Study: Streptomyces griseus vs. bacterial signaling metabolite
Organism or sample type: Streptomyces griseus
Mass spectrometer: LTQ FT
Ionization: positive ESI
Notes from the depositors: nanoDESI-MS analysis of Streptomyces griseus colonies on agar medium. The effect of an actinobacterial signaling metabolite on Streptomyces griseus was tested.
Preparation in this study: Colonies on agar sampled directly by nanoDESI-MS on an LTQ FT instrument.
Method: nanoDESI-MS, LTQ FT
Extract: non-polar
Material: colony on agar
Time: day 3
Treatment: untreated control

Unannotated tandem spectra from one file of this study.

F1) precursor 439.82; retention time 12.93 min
     mass abundance
   183.06        82
   211.06       411
   212.05       101
   213.13       166
   229.10       999
   230.11       182
   244.17       200
   293.09       121
   308.20        70
   311.10        86
   324.09       970
   325.17       301
   326.19       710
   327.22       180
   342.12       191
   395.21        52
   407.29        47
   420.23        65
   421.15       358
   422.15       285
   423.30       141
   430.70        54

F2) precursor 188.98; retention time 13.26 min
     mass abundance
    71.98        15
    86.00        31
   117.97        17
   123.90        60
   142.06        33
   143.05        55
   144.03        97
   145.90       999
   147.00       101
   160.08        27
   161.06        20
   162.07        15
   169.92       104
   170.94        93
   172.01        25

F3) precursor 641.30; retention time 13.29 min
     mass abundance
   396.08        64
   413.19        85
   461.23       103
   495.23       103
   511.28       112
   513.25       234
   525.32        92
   526.17       144
   527.33       206
   543.28        97
   544.23       126
   545.38       148
   576.23        96
   582.50        63
   596.40       176
   597.27       138
   598.32       176
   610.18        65
   622.26       633
   623.25       999
   624.31       666
   625.19       257

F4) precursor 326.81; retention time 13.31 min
     mass abundance
   115.94        45
   126.03        63
   155.98        59
   195.07       188
   197.18        80
   211.01       870
   212.02       178
   213.08       163
   229.06       999
   230.10       115
   280.26        45
   281.26        45
   282.25        77
   283.08        42
   290.24       109
   291.19        49
   298.23        59
   308.14       413
   309.17       393
   310.20        61
   317.38        59
   318.17        39

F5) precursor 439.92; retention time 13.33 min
     mass abundance
   183.14        53
   210.93       342
   212.10        72
   213.13       125
   229.06       999
   230.10       122
   244.22       116
   277.11        41
   293.11        52
   294.02        38
   308.10        66
   310.24        47
   311.19        66
   324.09       690
   325.21       243
   326.19       564
   327.19       154
   342.17       114
   396.19        38
   421.06       222
   422.14       171
   423.16       125

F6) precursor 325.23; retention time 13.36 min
     mass abundance
   126.01        80
   195.05       153
   211.02       556
   211.99        61
   213.00        13
   227.12       135
   229.11       999
   255.10       172
   278.14        28
   279.31        99
   296.10       174
   297.30        47
   306.27        44
   308.32        56

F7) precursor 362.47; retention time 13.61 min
     mass abundance
   128.99       111
   175.20       112
   182.06        98
   214.15       148
   229.09        79
   230.08        96
   231.09       540
   232.08       167
   245.07       393
   246.05       760
   247.10       118
   249.08       437
   272.92       130
   302.19        81
   316.16       121
   317.18       130
   331.14        84
   343.16       999
   344.09       840
   345.06       464
   346.17        73
   353.04       175

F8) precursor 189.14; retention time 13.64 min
     mass abundance
    85.99        31
   117.99        12
   123.95        59
   130.06        14
   142.06        21
   142.96        63
   143.93       119
   145.06        13
   145.94       999
   146.93       111
   148.03        19
   159.97        23
   161.01        22
   162.05        19
   169.97        84
   170.97        93
   172.01        33

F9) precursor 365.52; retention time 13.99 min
     mass abundance
   109.96        53
   155.94       445
   185.09        40
   202.99       999
   204.06        81
   234.14        40
   249.16        91
   250.02        32
   251.11       283
   264.05       484
   267.20        47
   268.18        61
   269.09        42
   275.02        92
   305.18       133
   306.21        44
   320.14        54
   321.14        43
   346.14       170
   347.16       296
   348.16       286
   349.16        40

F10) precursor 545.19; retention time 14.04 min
     mass abundance
   230.01        65
   331.26       121
   365.12       168
   399.27        62
   416.33        79
   429.33        79
   430.23        65
   431.05        58
   448.24        66
   449.37        74
   484.25        83
   486.32        61
   502.24        67
   509.25        62
   510.30        61
   513.43        70
   523.62        56
   526.16       411
   527.15       999
   528.28       430
   529.26       122
   535.26        58

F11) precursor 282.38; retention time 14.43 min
     mass abundance
   122.96        21
   128.07        58
   149.17        50
   156.14        24
   163.14        20
   170.26        42
   177.04        21
   184.14        24
   191.13        23
   198.24        57
   226.23        19
   247.27       513
   248.19        38
   250.22       473
   264.27        47
   265.20       999
   266.32       128

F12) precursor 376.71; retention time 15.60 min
     mass abundance
   120.14        34
   132.05        85
   245.12       370
   261.10       999
   262.13       161
   341.31        35
   357.09        16
   358.03       340
   359.13       200
   360.20        92
